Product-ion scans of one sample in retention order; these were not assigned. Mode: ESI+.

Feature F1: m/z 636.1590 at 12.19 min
{"peaks": [[636.1553, 58], [635.2243, 1], [635.1553, 100]]}

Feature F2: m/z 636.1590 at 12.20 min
{"peaks": [[636.1558, 100], [634.1638, 2]]}

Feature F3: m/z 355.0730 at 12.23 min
{"peaks": [[324.9853, 12], [268.9914, 20], [268.0028, 19], [267.0037, 67], [253.9523, 8], [252.9537, 19], [251.9694, 11], [250.9698, 85], [222.9357, 10], [97.0499, 15], [75.0272, 7], [74.0488, 7], [73.0491, 100], [61.0148, 8]]}

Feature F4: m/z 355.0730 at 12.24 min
{"peaks": [[324.9882, 24], [269.0026, 12], [268.9866, 37], [268.0144, 20], [267.0037, 100], [252.9496, 37], [251.9696, 39], [250.9723, 75], [222.9460, 11], [207.0005, 28], [99.0675, 26], [85.0503, 23], [74.0541, 14], [73.0490, 77]]}

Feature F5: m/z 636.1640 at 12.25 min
{"peaks": [[636.1566, 100], [634.1508, 2]]}

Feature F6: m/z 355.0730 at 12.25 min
{"peaks": [[268.9940, 27], [268.0074, 15], [266.9998, 100], [252.9564, 49], [251.9711, 25], [250.9708, 90], [97.0470, 9], [95.0836, 17], [88.0267, 21], [85.0490, 16], [81.0719, 14], [74.0505, 28], [73.0491, 97], [61.0095, 10]]}

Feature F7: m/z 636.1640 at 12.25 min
{"peaks": [[636.1567, 100], [634.1580, 3]]}

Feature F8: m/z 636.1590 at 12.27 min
{"peaks": [[636.1539, 100], [634.1634, 1]]}

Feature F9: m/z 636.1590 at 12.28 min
{"peaks": [[636.1552, 100], [589.4135, 1], [564.7221, 2], [559.2697, 1], [534.9736, 1], [487.2977, 1], [485.1138, 1], [478.3117, 2], [433.2867, 1], [310.2881, 2], [275.1876, 2], [269.1088, 1], [175.1441, 1], [83.0925, 1]]}

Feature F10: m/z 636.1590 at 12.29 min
{"peaks": [[636.1533, 100], [559.7665, 2], [559.2915, 4], [531.2595, 2], [488.2563, 2], [439.3270, 4], [423.2624, 2], [221.0920, 2], [181.0369, 2], [168.1491, 3], [153.1025, 2], [147.0664, 2], [131.0900, 2], [70.0648, 3]]}

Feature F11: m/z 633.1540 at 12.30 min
{"peaks": [[633.1564, 100], [269.0047, 1], [207.0354, 1], [194.1318, 1]]}

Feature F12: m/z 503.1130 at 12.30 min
{"peaks": [[327.9745, 9], [326.9632, 45], [321.1571, 10], [299.0691, 10], [283.1635, 15], [283.0497, 15], [282.0555, 22], [281.0551, 100], [267.0199, 13], [266.0270, 17], [265.0207, 56], [248.9912, 18], [149.0451, 19], [147.0696, 75]]}

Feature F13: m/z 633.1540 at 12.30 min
{"peaks": [[633.5088, 1], [633.1561, 100]]}

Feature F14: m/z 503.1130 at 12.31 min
{"peaks": [[331.1269, 6], [328.9688, 26], [326.9668, 39], [283.0568, 16], [282.0555, 24], [281.0547, 100], [267.0088, 8], [265.0266, 42], [250.9952, 7], [248.9890, 13], [221.0936, 8], [149.0471, 29], [147.0676, 56], [73.0483, 8]]}

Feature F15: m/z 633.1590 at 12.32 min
{"peaks": [[633.1568, 100], [587.4804, 1], [542.1374, 1], [392.2878, 1], [174.1165, 1], [125.0614, 1], [123.1188, 1]]}

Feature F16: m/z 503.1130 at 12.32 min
{"peaks": [[355.1517, 8], [328.9691, 12], [326.9677, 30], [321.1700, 5], [283.0531, 8], [282.0592, 23], [281.0571, 100], [267.0277, 6], [265.0231, 30], [248.9901, 17], [221.0875, 8], [149.0493, 23], [147.0698, 55], [73.0505, 25]]}

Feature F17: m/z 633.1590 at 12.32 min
{"peaks": [[633.1556, 100], [488.2213, 1]]}

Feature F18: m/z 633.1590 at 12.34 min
{"peaks": [[633.1559, 100], [591.3361, 1], [406.2899, 1], [405.2891, 1], [392.3056, 1], [283.0555, 1], [229.1025, 1], [225.1161, 1], [105.0793, 1], [93.0756, 1]]}

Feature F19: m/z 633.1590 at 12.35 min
{"peaks": [[633.1548, 100], [600.4618, 1], [541.1234, 1], [447.3019, 1], [415.2245, 1], [319.3021, 1], [264.2778, 1], [234.1854, 1], [207.0358, 1], [174.1261, 1]]}

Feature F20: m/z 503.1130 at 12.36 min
{"peaks": [[327.9672, 8], [326.9713, 50], [325.0042, 8], [283.0552, 18], [282.0515, 29], [281.0573, 100], [266.0274, 8], [265.0262, 44], [248.9911, 16], [221.0878, 11], [149.0484, 40], [148.0696, 9], [147.0687, 65], [73.0498, 12]]}

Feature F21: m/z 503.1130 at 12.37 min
{"peaks": [[326.9717, 26], [284.0491, 10], [283.0531, 21], [282.0537, 32], [281.0539, 100], [267.0175, 8], [266.0224, 10], [265.0262, 27], [248.9945, 19], [149.0462, 29], [148.0683, 8], [147.0690, 53], [131.0341, 9], [73.0500, 13]]}

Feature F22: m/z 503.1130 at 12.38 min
{"peaks": [[327.9674, 12], [326.9699, 35], [283.0496, 17], [282.0565, 37], [281.0565, 100], [267.0045, 8], [266.0267, 8], [265.0232, 53], [248.9948, 22], [221.0903, 13], [150.0507, 8], [149.0469, 35], [147.0692, 92], [73.0489, 12]]}

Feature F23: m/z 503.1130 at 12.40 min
{"peaks": [[400.9886, 6], [328.9697, 7], [327.9768, 18], [326.9687, 44], [282.0534, 33], [281.0561, 100], [266.0243, 13], [265.0217, 34], [248.9953, 24], [221.0867, 12], [149.0666, 8], [149.0482, 33], [147.0681, 74], [73.0512, 8]]}

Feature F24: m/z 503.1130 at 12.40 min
{"peaks": [[327.9693, 10], [326.9701, 49], [283.0504, 18], [282.0555, 26], [281.0541, 100], [267.0225, 6], [266.0221, 13], [265.0237, 57], [249.9927, 10], [248.9923, 28], [149.0478, 20], [148.0689, 6], [147.0694, 59], [73.0501, 12]]}

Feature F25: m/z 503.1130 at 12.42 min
{"peaks": [[327.9721, 9], [326.9712, 29], [283.0566, 8], [282.0558, 21], [281.0544, 100], [266.0250, 9], [265.0228, 42], [252.9481, 6], [248.9926, 10], [221.0909, 6], [149.0488, 22], [148.0701, 9], [147.0693, 63], [73.0505, 13]]}

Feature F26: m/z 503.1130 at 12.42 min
{"peaks": [[327.9737, 10], [326.9725, 28], [324.9866, 8], [283.0536, 14], [282.0559, 25], [281.0550, 100], [266.0288, 13], [265.0267, 32], [248.9935, 12], [221.0889, 17], [149.0466, 22], [148.0672, 12], [147.0672, 58], [73.0510, 11]]}

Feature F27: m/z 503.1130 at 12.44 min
{"peaks": [[327.9713, 13], [326.9717, 48], [321.1664, 10], [283.0511, 17], [282.0522, 14], [281.0551, 100], [266.0211, 15], [265.0239, 47], [248.9905, 22], [221.0890, 9], [149.0455, 13], [148.0633, 8], [147.0675, 86], [73.0481, 12]]}

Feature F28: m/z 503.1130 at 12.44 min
{"peaks": [[327.9695, 8], [326.9675, 48], [321.1707, 14], [283.0493, 14], [282.0544, 36], [281.0566, 100], [266.0202, 8], [265.0239, 57], [248.9901, 22], [221.0894, 9], [149.0481, 31], [148.0665, 18], [147.0682, 81], [73.0505, 8]]}

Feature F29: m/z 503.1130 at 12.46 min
{"peaks": [[486.2590, 5], [327.9628, 9], [326.9696, 43], [283.0495, 13], [282.0561, 29], [281.0547, 100], [266.0269, 7], [265.0223, 29], [249.9947, 6], [248.9921, 9], [149.0470, 23], [148.0675, 12], [147.0670, 47], [73.0503, 16]]}

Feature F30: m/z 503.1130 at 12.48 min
{"peaks": [[485.2493, 7], [327.9672, 16], [326.9697, 41], [324.9930, 11], [283.0466, 12], [282.0544, 28], [281.0556, 100], [266.0210, 7], [265.0232, 34], [248.9915, 24], [221.0926, 12], [149.0481, 22], [147.0681, 60], [73.0490, 15]]}

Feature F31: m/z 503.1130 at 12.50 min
{"peaks": [[328.9660, 14], [327.9693, 13], [326.9720, 35], [283.0543, 15], [282.0541, 24], [281.0554, 100], [267.0135, 11], [266.0280, 7], [265.0241, 55], [248.9911, 19], [149.0483, 30], [148.0719, 10], [147.0687, 58], [73.0496, 8]]}

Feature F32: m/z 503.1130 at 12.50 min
{"peaks": [[327.9664, 7], [326.9688, 31], [324.9927, 6], [283.0533, 15], [282.0548, 24], [281.0544, 100], [266.0265, 14], [265.0241, 49], [248.9919, 19], [221.0895, 9], [149.0490, 30], [148.0672, 7], [147.0686, 60], [73.0482, 7]]}

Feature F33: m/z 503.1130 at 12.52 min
{"peaks": [[327.9650, 9], [326.9688, 29], [283.0507, 11], [282.0541, 25], [281.0542, 100], [266.0203, 7], [265.0217, 30], [248.9914, 13], [221.0881, 9], [149.0620, 11], [149.0482, 15], [148.0709, 7], [147.0675, 49], [73.0493, 12]]}

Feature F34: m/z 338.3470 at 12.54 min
{"peaks": [[257.2710, 16], [256.2670, 100], [102.0944, 10], [88.0787, 11]]}

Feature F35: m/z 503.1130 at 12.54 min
{"peaks": [[327.9686, 7], [326.9684, 25], [283.0523, 10], [282.0560, 25], [281.0568, 100], [266.0197, 9], [265.0216, 27], [248.9938, 20], [221.0892, 7], [149.0671, 5], [149.0486, 21], [148.0666, 11], [147.0673, 40], [73.0488, 13]]}

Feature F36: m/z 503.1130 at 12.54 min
{"peaks": [[327.9730, 9], [326.9691, 31], [283.0518, 14], [282.0539, 25], [281.0549, 100], [267.0138, 13], [266.0282, 6], [265.0245, 37], [248.9919, 14], [221.0877, 5], [149.0499, 24], [148.0696, 14], [147.0680, 54], [73.0503, 8]]}

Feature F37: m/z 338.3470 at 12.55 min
{"peaks": [[257.2704, 18], [256.2669, 100], [102.0936, 9], [88.0786, 14], [83.0885, 4]]}

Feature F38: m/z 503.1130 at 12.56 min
{"peaks": [[327.9699, 10], [326.9716, 22], [283.0549, 12], [282.0564, 22], [281.0562, 100], [266.0313, 6], [265.0214, 33], [248.9911, 15], [149.0470, 18], [148.0706, 5], [147.0688, 45], [73.0488, 7]]}

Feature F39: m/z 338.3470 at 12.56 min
{"peaks": [[257.2704, 20], [256.2672, 100], [102.0936, 10], [88.0782, 15]]}

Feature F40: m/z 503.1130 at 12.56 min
{"peaks": [[328.9656, 7], [327.9733, 9], [326.9735, 26], [283.0564, 8], [282.0547, 25], [281.0545, 100], [266.0201, 9], [265.0231, 36], [248.9900, 12], [221.0872, 10], [149.0486, 19], [148.0694, 7], [147.0688, 56], [73.0492, 15]]}

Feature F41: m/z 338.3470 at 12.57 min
{"peaks": [[257.2705, 14], [256.2674, 100], [102.0936, 11], [88.0788, 10], [83.0870, 5]]}

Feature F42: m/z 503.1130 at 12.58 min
{"peaks": [[328.9639, 4], [327.9713, 5], [326.9693, 21], [283.0533, 11], [282.0571, 12], [281.0552, 100], [267.0168, 6], [266.0270, 8], [265.0250, 31], [248.9920, 13], [149.0473, 20], [147.0692, 48], [73.0492, 8]]}

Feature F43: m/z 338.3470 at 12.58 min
{"peaks": [[257.2702, 18], [256.2673, 100], [116.1085, 5], [107.0886, 4], [102.0934, 8], [88.0777, 10]]}

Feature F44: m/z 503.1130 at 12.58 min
{"peaks": [[327.9714, 9], [326.9700, 30], [283.0519, 7], [282.0544, 30], [281.0552, 100], [266.0273, 11], [265.0228, 49], [248.9914, 22], [207.0360, 7], [151.0471, 6], [149.0508, 30], [148.0704, 12], [147.0686, 71], [73.0503, 12]]}

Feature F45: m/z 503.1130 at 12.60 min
{"peaks": [[327.9709, 8], [326.9733, 29], [299.0657, 6], [283.0531, 12], [282.0549, 23], [281.0561, 100], [266.0201, 7], [265.0237, 41], [248.9887, 12], [221.0843, 8], [149.0506, 25], [148.0693, 8], [147.0679, 48], [73.0498, 9]]}

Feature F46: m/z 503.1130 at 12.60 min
{"peaks": [[328.9626, 6], [327.9675, 15], [326.9697, 27], [283.0504, 9], [282.0562, 24], [281.0553, 100], [266.0197, 12], [265.0233, 37], [248.9940, 18], [221.0868, 7], [149.0498, 29], [148.0668, 11], [147.0680, 59], [73.0499, 8]]}

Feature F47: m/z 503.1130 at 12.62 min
{"peaks": [[328.9646, 5], [327.9713, 7], [326.9676, 41], [283.0535, 15], [282.0546, 21], [281.0548, 100], [267.0145, 6], [266.0211, 10], [265.0238, 48], [248.9913, 21], [149.0472, 16], [148.0695, 9], [147.0682, 67], [73.0489, 12]]}

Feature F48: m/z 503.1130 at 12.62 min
{"peaks": [[327.9717, 9], [326.9678, 25], [283.0529, 10], [282.0570, 18], [281.0541, 100], [267.0187, 6], [266.0264, 6], [265.0233, 28], [248.9911, 7], [221.0908, 8], [149.0481, 24], [148.0687, 7], [147.0681, 59], [73.0504, 10]]}

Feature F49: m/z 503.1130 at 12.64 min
{"peaks": [[328.9676, 7], [326.9684, 33], [299.0688, 6], [283.0508, 11], [282.0553, 21], [281.0549, 100], [267.0140, 6], [266.0194, 8], [265.0226, 38], [248.9934, 15], [221.0880, 7], [149.0483, 23], [147.0677, 54], [73.0495, 8]]}

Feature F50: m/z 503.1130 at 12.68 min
{"peaks": [[328.9635, 8], [327.9724, 8], [326.9692, 36], [283.0509, 10], [282.0547, 23], [281.0553, 100], [267.0174, 7], [266.0233, 12], [265.0247, 42], [248.9918, 16], [221.0861, 8], [149.0484, 21], [147.0682, 58], [73.0502, 10]]}

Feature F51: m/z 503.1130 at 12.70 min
{"peaks": [[328.9737, 4], [327.9672, 7], [326.9712, 32], [283.0564, 9], [282.0551, 27], [281.0547, 100], [267.0218, 6], [266.0242, 8], [265.0224, 38], [248.9910, 12], [221.0887, 9], [149.0466, 22], [147.0685, 61], [73.0495, 12]]}

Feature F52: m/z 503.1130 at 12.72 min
{"peaks": [[327.9724, 6], [326.9691, 31], [283.0537, 8], [282.0566, 24], [281.0551, 100], [267.0198, 7], [266.0213, 6], [265.0232, 36], [248.9920, 14], [221.0867, 11], [149.0473, 22], [148.0678, 11], [147.0689, 58], [73.0492, 11]]}

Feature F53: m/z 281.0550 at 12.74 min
{"peaks": [[267.0122, 41], [250.9937, 13], [250.9703, 20], [249.9870, 16], [248.9911, 100], [222.9380, 13], [207.0397, 14], [205.0195, 20], [172.0584, 16], [165.0773, 24], [135.1045, 19], [134.0954, 16], [131.0466, 14], [117.0728, 18]]}

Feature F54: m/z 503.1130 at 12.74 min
{"peaks": [[328.9659, 7], [327.9685, 7], [326.9698, 35], [283.0490, 8], [282.0572, 20], [281.0553, 100], [266.0231, 5], [265.0229, 33], [248.9918, 14], [221.0878, 10], [149.0477, 21], [148.0691, 8], [147.0688, 56], [73.0489, 12]]}

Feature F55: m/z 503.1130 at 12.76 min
{"peaks": [[327.9662, 10], [326.9701, 29], [283.0511, 11], [282.0546, 21], [281.0555, 100], [266.0246, 7], [265.0237, 38], [248.9921, 17], [221.0873, 10], [150.0504, 6], [149.0468, 23], [148.0685, 8], [147.0679, 65], [73.0493, 10]]}

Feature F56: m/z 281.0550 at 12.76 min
{"peaks": [[267.0119, 29], [252.9529, 32], [248.9900, 100], [205.0243, 21], [205.0119, 23], [184.1179, 33], [179.0055, 29], [165.0764, 22], [146.0736, 36], [133.0160, 32], [131.0597, 24], [128.0701, 24], [124.0407, 24], [121.1068, 42]]}

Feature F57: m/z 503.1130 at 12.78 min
{"peaks": [[328.9685, 5], [327.9721, 11], [326.9688, 30], [283.0540, 12], [282.0554, 19], [281.0557, 100], [266.0262, 5], [265.0254, 47], [248.9910, 16], [221.0863, 9], [149.0475, 16], [148.0689, 8], [147.0685, 65], [73.0498, 11]]}

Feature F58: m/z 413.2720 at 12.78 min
{"peaks": [[327.9714, 47], [327.9483, 16], [326.9711, 100], [301.1433, 22], [230.1126, 7], [225.0129, 6], [202.2205, 10], [189.0309, 9], [189.0157, 27], [171.0051, 9], [133.0191, 10], [116.0547, 30], [88.0252, 18], [73.0507, 31]]}

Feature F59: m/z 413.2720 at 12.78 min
{"peaks": [[413.2732, 11], [328.9767, 14], [327.9746, 6], [327.9574, 8], [326.9691, 100], [315.1963, 6], [301.1507, 18], [189.0165, 32], [171.0081, 12], [133.0204, 7], [116.0540, 40], [107.0864, 12], [88.0258, 13], [73.0469, 23]]}

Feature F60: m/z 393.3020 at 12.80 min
{"peaks": [[151.0307, 7], [150.0295, 57], [149.0266, 100], [122.0341, 4], [121.0312, 12]]}

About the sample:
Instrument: Xevo G2 Q-Tof
Preparation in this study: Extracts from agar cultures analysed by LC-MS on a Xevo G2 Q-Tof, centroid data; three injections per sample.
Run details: medium: PDA; run type: medium control
Data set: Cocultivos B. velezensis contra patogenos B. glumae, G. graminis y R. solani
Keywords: coculture
